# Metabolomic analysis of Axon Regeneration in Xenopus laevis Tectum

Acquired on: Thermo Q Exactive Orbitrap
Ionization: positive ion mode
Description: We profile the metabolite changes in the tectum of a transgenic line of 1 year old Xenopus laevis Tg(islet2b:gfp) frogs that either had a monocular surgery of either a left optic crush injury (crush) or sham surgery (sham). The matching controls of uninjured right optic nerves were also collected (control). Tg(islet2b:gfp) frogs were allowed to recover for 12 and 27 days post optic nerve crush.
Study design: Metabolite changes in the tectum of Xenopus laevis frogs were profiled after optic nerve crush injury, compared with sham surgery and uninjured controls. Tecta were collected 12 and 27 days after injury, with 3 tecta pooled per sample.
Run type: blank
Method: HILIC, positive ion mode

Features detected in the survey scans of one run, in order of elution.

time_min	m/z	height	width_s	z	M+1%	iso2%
2.98	116.1067	2.8e5	4	-	-	-
2.98	326.3764	2.8e5	4	1	26	-
2.98	114.1275	2.7e5	4	-	-	-
2.98	620.4336	2.7e5	4	1	38	-
2.98	368.4231	2.7e5	4	1	27	-
2.98	195.1218	2.6e5	4	-	-	-
2.98	155.1437	2.6e5	4	-	-	-
2.98	127.1225	2.6e5	4	-	-	-
2.98	251.1840	2.5e5	4	-	-	-
2.98	101.1073	2.4e5	4	-	-	-
2.98	366.2902	2.4e5	4	1	22	28
2.98	285.3266	2.3e5	4	1	25	-
2.98	242.2830	2.2e5	4	1	19	-
2.98	349.1814	2.2e5	4	1	15	-
2.98	144.9815	2.1e5	5	-	-	-
2.98	268.2103	2.0e5	4	-	-	-
2.98	270.3140	2.0e5	4	1	18	-
2.98	277.1126	2.0e5	4	1	18	-
2.98	520.3302	2.0e5	4	1	27	-
2.98	365.1553	2.0e5	4	-	-	-
2.98	338.2590	2.0e5	4	1	29	32
2.98	336.2725	2.0e5	4	-	-	-
2.98	664.4596	1.9e5	4	1	51	-
2.98	148.0961	1.9e5	4	-	-	-
2.98	270.2778	1.9e5	4	1	19	46
2.98	312.2879	1.8e5	4	-	-	-
2.98	215.1244	1.8e5	4	-	-	-
2.98	566.3426	1.8e5	4	1	33	29
2.98	153.1379	1.7e5	4	-	-	-
2.98	313.1968	1.7e5	4	-	-	-
2.98	316.3194	1.6e5	4	-	-	-
2.98	409.1813	1.6e5	4	-	-	-
2.98	329.3144	1.6e5	4	-	-	-
2.98	119.1176	1.6e5	4	-	-	-
2.98	312.3608	1.6e5	4	-	-	-
2.98	230.2467	1.6e5	4	-	-	-
2.98	115.1227	1.5e5	4	-	-	-
2.98	278.2313	1.5e5	4	3	32	-
2.98	708.4857	1.5e5	4	1	43	-
2.98	444.3295	1.5e5	4	1	34	-
2.98	393.2074	1.5e5	5	1	20	-
2.98	91.0542	1.5e5	4	-	-	-
2.98	522.3166	1.5e5	4	1	30	25
2.98	233.1736	1.5e5	4	-	-	-
2.98	158.1532	1.4e5	4	-	-	-
2.98	610.3685	1.4e5	4	1	44	34
2.98	342.3349	1.4e5	4	1	26	-
2.98	372.2572	1.4e5	4	-	-	-
2.98	255.1554	1.4e5	6	-	-	-
2.98	155.1535	1.4e5	4	-	-	-
2.98	160.1324	1.4e5	4	-	-	-
2.98	296.2930	1.3e5	4	1	28	-
2.98	210.1325	1.3e5	4	-	-	-
2.98	278.0659	1.3e5	4	2	39	-
2.98	374.3396	1.3e5	4	-	-	-
2.98	654.3944	1.2e5	4	1	42	30
2.98	286.3089	1.2e5	4	-	-	-
2.98	200.2363	1.2e5	4	-	-	-
2.98	143.1172	1.2e5	4	-	-	-
2.98	159.1121	1.2e5	4	-	-	-
2.98	553.3108	1.2e5	4	1	33	-
2.98	564.3561	1.2e5	4	1	32	-
2.98	597.3367	1.2e5	4	1	39	-
2.98	129.1382	1.2e5	4	-	-	-
2.98	164.0910	1.2e5	4	-	-	-
2.98	321.1292	1.2e5	4	-	-	-
2.98	437.2336	1.2e5	5	-	-	-
2.98	71.0818	1.2e5	4	-	-	-
2.98	478.2906	1.1e5	4	-	-	-
2.98	277.0765	1.1e5	4	-	-	-
2.98	228.2311	1.1e5	4	-	-	-
2.98	334.2853	1.1e5	4	-	-	-
2.98	146.9796	1.1e5	4	-	-	-
2.98	138.0907	1.1e5	4	-	-	-
2.98	239.1477	1.1e5	4	-	-	-
2.98	272.2569	1.1e5	4	-	-	-
2.98	331.2072	1.0e5	4	-	-	-
2.98	206.1013	1.0e5	4	-	-	-
2.98	641.3628	1.0e5	4	1	31	-
2.98	252.1428	1.0e5	4	-	-	-
2.98	493.3109	1.0e5	4	1	30	-
2.98	75.0938	1.0e5	4	-	-	-
2.98	453.2072	1.0e5	4	-	-	-
2.98	587.2718	1.0e5	4	-	-	-
2.98	183.1614	9.8e4	4	-	-	-
2.98	631.2978	9.7e4	4	-	-	-
2.98	347.1288	9.6e4	4	-	-	-
2.98	698.4204	9.4e4	4	1	34	-
2.98	173.0776	9.4e4	4	-	-	-
2.98	330.3137	9.4e4	4	-	-	-
2.98	416.2831	9.2e4	4	-	-	-
2.98	685.3889	9.1e4	4	1	36	-
2.98	472.3608	8.9e4	4	-	-	-
2.98	752.5117	8.9e4	4	1	44	-
2.98	322.1335	8.8e4	4	-	-	-
2.98	350.1648	8.8e4	4	-	-	-
2.98	202.1792	8.7e4	4	-	-	-
2.98	428.3348	8.6e4	4	-	-	-
2.98	527.2720	8.5e4	4	-	-	-
2.98	150.1270	8.5e4	4	-	-	-
2.98	291.2146	8.5e4	5	-	-	-
2.98	371.0903	8.3e4	4	-	-	-
2.98	94.0652	8.3e4	9	-	-	-
2.98	387.0851	8.2e4	4	-	-	-
2.98	277.1036	8.1e4	4	-	-	-
2.98	272.2932	8.1e4	4	-	-	-
2.98	495.0878	8.1e4	4	-	-	-
2.98	302.2828	8.0e4	4	-	-	-
2.98	497.2333	8.0e4	4	-	-	-
2.98	543.2458	7.9e4	4	-	-	-
2.98	144.1376	7.8e4	4	-	-	-
2.98	361.1445	7.6e4	5	-	-	-
2.98	212.1998	7.6e4	4	-	-	-
2.98	537.3370	7.6e4	4	-	-	-
2.98	608.3819	7.6e4	4	-	-	-
2.98	121.9740	7.6e4	7	-	-	-
2.98	99.0553	7.6e4	5	-	-	-
2.98	84.0577	7.5e4	4	-	-	-
2.98	340.3920	7.5e4	4	-	-	-
2.98	400.3036	7.3e4	4	-	-	-
2.98	509.2850	7.1e4	4	-	-	-
2.98	675.3240	7.1e4	4	-	-	-
2.98	172.1687	7.1e4	4	-	-	-
2.98	481.2593	6.9e4	4	-	-	-
2.98	388.3916	6.9e4	4	-	-	-
2.98	449.2848	6.9e4	4	-	-	-
2.98	321.2194	6.9e4	4	-	-	-
2.98	165.1378	6.9e4	4	-	-	-
2.98	196.1435	6.7e4	4	-	-	-
2.98	796.5381	6.7e4	4	-	-	-
2.98	190.1065	6.6e4	4	-	-	-
2.98	340.3192	6.6e4	4	-	-	-
2.98	536.3625	6.6e4	5	-	-	-
2.98	178.1218	6.6e4	4	-	-	-
2.98	209.2002	6.5e4	4	-	-	-
2.98	516.3868	6.5e4	4	-	-	-
2.98	192.1221	6.4e4	4	-	-	-
2.98	136.1115	6.4e4	4	-	-	-
2.98	129.1018	6.3e4	4	-	-	-
2.98	280.1895	6.3e4	4	-	-	-
2.98	581.3630	6.1e4	4	-	-	-
2.98	376.3554	6.1e4	4	-	-	-
2.98	368.3503	6.1e4	4	-	-	-
2.98	108.0806	6.0e4	5	-	-	-
2.98	506.3219	6.0e4	4	-	-	-
2.98	127.0992	5.9e4	6	-	-	-
2.98	128.1429	5.8e4	4	-	-	-
2.98	342.2103	5.8e4	7	-	-	-
2.98	156.0414	5.8e4	4	-	-	-
2.98	286.2722	5.8e4	4	-	-	-
2.98	362.3033	5.8e4	4	-	-	-
2.98	205.1901	5.7e4	6	-	-	-
2.98	174.1481	5.7e4	4	-	-	-
2.98	186.1843	5.7e4	4	-	-	-
2.98	294.2258	5.7e4	5	-	-	-
2.98	719.3498	5.7e4	4	-	-	-
2.98	106.0650	5.7e4	4	-	-	-
2.98	244.2260	5.6e4	6	-	-	-
2.98	226.1273	5.6e4	4	-	-	-
2.98	403.1913	5.5e4	5	-	-	-
2.98	191.1533	5.5e4	4	-	-	-
2.98	188.1636	5.5e4	4	-	-	-
2.98	414.3344	5.4e4	4	-	-	-
2.98	541.2593	5.4e4	4	-	-	-
2.98	181.1690	5.4e4	4	-	-	-
2.98	460.3093	5.3e4	8	-	-	-
2.98	140.0675	5.3e4	4	-	-	-
2.98	483.2459	5.2e4	5	-	-	-
2.98	116.1431	5.1e4	4	-	-	-
2.98	205.0784	5.0e4	4	-	-	-
2.98	198.0967	5.0e4	6	-	-	-
2.98	276.2676	5.0e4	4	-	-	-
2.98	434.2646	5.0e4	4	-	-	-
2.98	163.1222	5.0e4	4	-	-	-
2.98	136.0864	5.0e4	7	-	-	-
2.98	134.0958	4.9e4	6	-	-	-
2.98	174.1844	4.9e4	4	-	-	-
2.98	210.1591	4.9e4	4	-	-	-
2.98	91.0533	4.8e4	4	-	-	-
2.98	103.1310	4.8e4	4	-	-	-
2.98	254.2829	4.8e4	5	-	-	-
2.98	171.1483	4.8e4	4	-	-	-
2.98	124.0753	4.8e4	4	-	-	-
2.98	742.4465	4.8e4	4	-	-	-
2.98	550.6256	4.8e4	5	-	-	-
2.98	280.2985	4.7e4	6	-	-	-
2.98	162.1269	4.7e4	4	-	-	-
2.98	117.1020	4.7e4	5	-	-	-
2.98	326.2521	4.6e4	5	-	-	-
2.98	625.3890	4.5e4	4	-	-	-
2.98	169.1327	4.5e4	5	-	-	-
2.98	195.1846	4.4e4	6	-	-	-
2.98	511.0829	4.4e4	4	-	-	-
2.98	301.2838	4.4e4	4	-	-	-
2.98	177.1378	4.4e4	4	-	-	-
2.98	173.1066	4.3e4	4	-	-	-
2.98	264.1940	4.3e4	4	-	-	-
2.98	242.2465	4.3e4	4	-	-	-
2.98	354.2830	4.3e4	8	-	-	-
2.98	571.2980	4.2e4	4	-	-	-
3.01	90.9768	6.2e4	5	-	-	-
3.01	193.1804	5.3e4	6	-	-	-
3.10	256.2621	4.1e5	8	-	-	-
3.10	348.3242	2.9e5	8	-	-	-
3.10	361.3638	2.7e5	11	-	-	-
3.10	79.9900	2.1e5	5	-	-	-
3.10	366.2902	2.1e5	8	1	33	-
3.10	338.2591	1.9e5	8	-	-	-
3.10	347.3120	1.5e5	8	-	-	-
3.10	610.3686	1.4e5	23	-	-	-
3.10	698.4204	1.2e5	6	-	-	-
3.10	374.3397	1.2e5	13	-	-	-
3.10	306.3049	1.1e5	11	-	-	-
3.10	284.3168	1.1e5	6	-	-	-
3.10	300.3158	9.4e4	15	-	-	-
3.10	326.2520	8.9e4	33	-	-	-
3.10	298.3451	8.2e4	11	-	-	-
3.10	284.4575	7.9e4	4	-	-	-
3.10	197.2084	7.8e4	18	-	-	-
3.10	340.3920	7.6e4	15	-	-	-
3.10	369.4264	7.2e4	10	-	-	-
3.10	493.3108	6.1e4	7	-	-	-
3.10	403.1913	6.0e4	17	-	-	-
3.10	516.3868	5.7e4	13	-	-	-
3.10	479.0934	5.0e4	4	-	-	-
3.10	91.8623	4.9e4	39	-	-	-
3.10	271.3176	4.8e4	20	-	-	-
3.10	524.3133	4.6e4	10	-	-	-
3.10	335.2887	4.5e4	6	-	-	-
3.13	100.0870	2.9e5	6	-	-	-
3.13	115.1228	1.8e5	32	-	-	-
3.15	71.0244	3.3e5	12	-	-	-
3.15	77.0713	8.6e4	17	-	-	-
3.15	209.2002	6.1e4	10	-	-	-
3.15	362.3034	5.7e4	8	-	-	-
3.15	511.0829	4.6e4	23	-	-	-
3.17	195.1220	4.5e5	108	-	-	-
3.17	346.3086	4.5e5	8	-	-	-
3.17	432.2781	4.3e5	7	1	18	-
3.17	532.3817	4.0e5	7	1	30	-
3.17	196.2051	3.9e5	14	-	-	-
3.17	268.2105	3.7e5	23	-	-	-
3.17	576.4078	3.5e5	8	1	34	-
3.17	230.2467	3.3e5	5	-	-	-
3.17	488.3557	3.1e5	8	1	25	-
3.17	368.4231	2.9e5	5	-	-	-
3.17	476.3041	2.9e5	8	1	23	-
3.17	318.2775	2.8e5	8	1	23	-
3.17	620.4337	2.7e5	13	1	46	-
3.17	328.2312	2.7e5	8	1	18	-
3.17	337.1446	2.6e5	8	-	-	-
3.17	334.2852	2.6e5	5	-	-	-
3.17	285.3265	2.4e5	7	1	19	-
3.17	74.0959	2.4e5	7	-	-	-
3.17	664.4596	2.4e5	7	-	-	-
3.17	312.2879	2.3e5	7	-	-	-
3.17	242.2830	2.2e5	7	-	-	-
3.17	286.3090	2.2e5	23	-	-	-
3.17	270.2778	2.1e5	12	1	26	-
3.17	326.3764	2.0e5	11	1	25	-
3.17	336.2725	1.9e5	5	-	-	-
3.17	444.3296	1.9e5	11	1	32	-
3.17	566.3426	1.8e5	5	1	23	42
3.17	520.3302	1.8e5	18	1	24	-
3.17	155.1535	1.8e5	8	-	-	-
3.17	277.0763	1.8e5	20	-	-	-
3.17	272.2570	1.7e5	7	-	-	-
3.17	708.4858	1.7e5	18	1	39	-
3.17	215.1244	1.6e5	5	-	-	-
3.17	350.1649	1.6e5	7	-	-	-
3.17	312.3608	1.6e5	8	-	-	-
3.17	239.1476	1.5e5	5	-	-	-
3.17	347.1289	1.5e5	7	-	-	-
3.17	83.0402	1.5e5	9	-	-	-
3.17	131.1619	1.4e5	5	-	-	-
3.17	478.2904	1.4e5	5	-	-	-
3.17	83.0807	1.4e5	11	-	-	-
3.17	252.1429	1.3e5	8	-	-	-
3.17	400.3036	1.3e5	5	-	-	-
3.17	200.2363	1.3e5	8	-	-	-
3.17	228.2311	1.3e5	7	-	-	-
3.17	138.0907	1.2e5	7	-	-	-
3.17	387.0850	1.2e5	10	-	-	-
3.17	71.0818	1.2e5	8	-	-	-
3.17	522.3167	1.2e5	14	1	42	-
3.17	372.2572	1.2e5	8	-	-	-
3.17	654.3943	1.2e5	7	-	-	-
3.17	336.3091	1.1e5	5	-	-	-
3.17	536.3621	1.1e5	7	-	-	-
3.17	291.2147	1.1e5	7	-	-	-
3.17	205.0785	1.1e5	10	-	-	-
3.17	91.0541	1.1e5	10	-	-	-
3.17	274.2727	1.0e5	15	-	-	-
3.17	322.1338	1.0e5	9	-	-	-
3.17	472.3608	1.0e5	7	-	-	-
3.17	342.3348	9.7e4	7	-	-	-
3.17	608.3818	9.3e4	7	-	-	-
3.17	129.1381	9.2e4	8	-	-	-
3.17	272.2932	8.9e4	7	-	-	-
3.17	297.2451	8.9e4	10	-	-	-
3.17	369.3819	8.8e4	7	-	-	-
3.17	364.3399	8.5e4	7	-	-	-
3.17	283.3174	8.1e4	7	-	-	-
3.17	368.2873	7.9e4	7	-	-	-
3.17	354.1466	7.4e4	8	-	-	-
3.17	564.8870	7.3e4	11	-	-	-
3.17	349.3276	7.2e4	9	-	-	-
3.17	448.3609	7.1e4	38	-	-	-
3.17	177.1377	7.1e4	7	-	-	-
3.17	257.2654	6.7e4	9	-	-	-
3.17	495.0879	6.6e4	8	-	-	-
3.17	434.2644	6.6e4	8	-	-	-
3.17	371.0902	6.5e4	14	-	-	-
3.17	209.1638	6.2e4	22	-	-	-
3.17	244.2259	6.1e4	32	-	-	-
3.17	384.3451	6.1e4	16	-	-	-
3.17	213.1517	6.0e4	61	-	-	-
3.17	272.1844	6.0e4	5	-	-	-
3.17	354.2831	6.0e4	22	-	-	-
3.17	155.1286	5.9e4	31	-	-	-
3.17	242.2464	5.8e4	8	-	-	-
3.17	162.1269	5.7e4	7	-	-	-
3.17	196.1516	5.6e4	17	-	-	-
3.17	283.1737	5.4e4	14	-	-	-
3.17	209.1204	5.4e4	18	-	-	-
3.17	115.1308	5.3e4	7	-	-	-
3.17	122.0711	5.2e4	14	-	-	-
3.17	416.2831	5.2e4	14	-	-	-
3.17	742.4460	5.0e4	10	-	-	-
3.17	354.2483	5.0e4	8	-	-	-
3.17	238.1903	4.8e4	37	-	-	-
3.17	340.2560	4.7e4	11	-	-	-
3.17	186.1843	4.5e4	9	-	-	-
3.17	696.4335	4.4e4	11	-	-	-
3.17	462.2957	4.4e4	20	-	-	-
3.17	550.6254	4.3e4	11	-	-	-
3.19	74.0956	1.9e5	11	-	-	-
3.19	81.0436	7.4e4	6	-	-	-
3.21	114.0660	1.7e5	12	-	-	-
3.21	149.0816	1.7e5	90	-	-	-
3.22	101.0709	2.2e5	10	-	-	-
3.22	116.0704	9.3e4	57	-	-	-
3.22	143.0809	8.4e4	32	-	-	-
3.23	105.1103	4.2e5	8	-	-	-
3.23	284.3382	2.5e5	17	-	-	-
3.23	91.0543	7.8e4	12	-	-	-
3.23	214.2519	6.8e4	25	-	-	-
3.23	338.1479	6.2e4	14	-	-	-
3.23	280.1894	5.8e4	20	-	-	-
3.23	376.3554	4.4e4	14	-	-	-
3.25	72.0812	4.7e5	12	-	-	-
3.25	88.0952	1.1e5	22	-	-	-
3.25	112.0504	5.3e4	7	-	-	-
3.28	122.0809	1.9e5	27	-	-	-
3.28	336.2824	5.5e4	16	-	-	-
3.29	138.1215	3.6e5	57	-	-	-
3.31	233.1737	3.0e5	65	1	16	-
3.31	114.0661	1.6e5	93	-	-	-
3.31	272.2763	1.3e5	16	-	-	-
3.31	224.1846	8.5e4	15	-	-	-
3.31	193.1426	8.1e4	11	-	-	-
3.31	110.0712	6.4e4	33	-	-	-
3.31	136.0613	5.9e4	20	-	-	-
3.33	148.0962	2.9e5	48	-	-	-
3.33	316.3195	2.2e5	16	-	-	-
3.33	278.2313	2.1e5	43	-	-	-
3.33	312.2153	2.1e5	12	-	-	-
3.33	270.3141	2.0e5	17	-	-	-
3.33	140.1257	1.2e5	5	-	-	-
3.33	350.3247	1.0e5	21	-	-	-
3.33	217.0767	6.7e4	10	-	-	-
3.33	295.0868	6.6e4	25	-	-	-
3.33	300.2881	5.6e4	37	-	-	-
3.33	122.0710	5.1e4	28	-	-	-
3.33	753.5147	4.2e4	11	-	-	-
3.35	83.0686	1.2e5	5	-	-	-
3.35	440.2656	1.0e5	67	-	-	-
3.37	99.0554	1.2e5	44	-	-	-
3.40	83.0402	1.2e5	12	-	-	-
3.40	457.2920	7.9e4	56	-	-	-
3.41	330.2987	8.1e4	25	-	-	-
3.41	116.1432	6.6e4	5	-	-	-
3.41	313.2187	6.2e4	31	-	-	-
3.41	83.0464	5.9e4	5	-	-	-
3.41	298.1845	5.8e4	3	-	-	-
3.41	269.2139	4.7e4	29	-	-	-
3.41	134.0725	4.5e4	11	-	-	-
3.41	284.2935	4.5e4	17	-	-	-
3.43	79.0421	1.1e5	107	-	-	-
3.43	220.2051	8.8e4	77	-	-	-
3.43	136.0864	8.4e4	21	-	-	-
3.43	106.0526	8.1e4	104	-	-	-
3.43	322.2937	7.9e4	36	-	-	-
3.43	135.0912	6.2e4	23	-	-	-
3.45	85.0674	7.5e4	98	-	-	-
3.45	82.0539	4.7e4	9	-	-	-
3.45	123.0764	4.4e4	46	-	-	-
3.47	124.0822	3.4e5	104	-	-	-
3.51	284.3363	2.0e5	14	-	-	-
3.51	319.2940	1.8e5	8	-	-	-
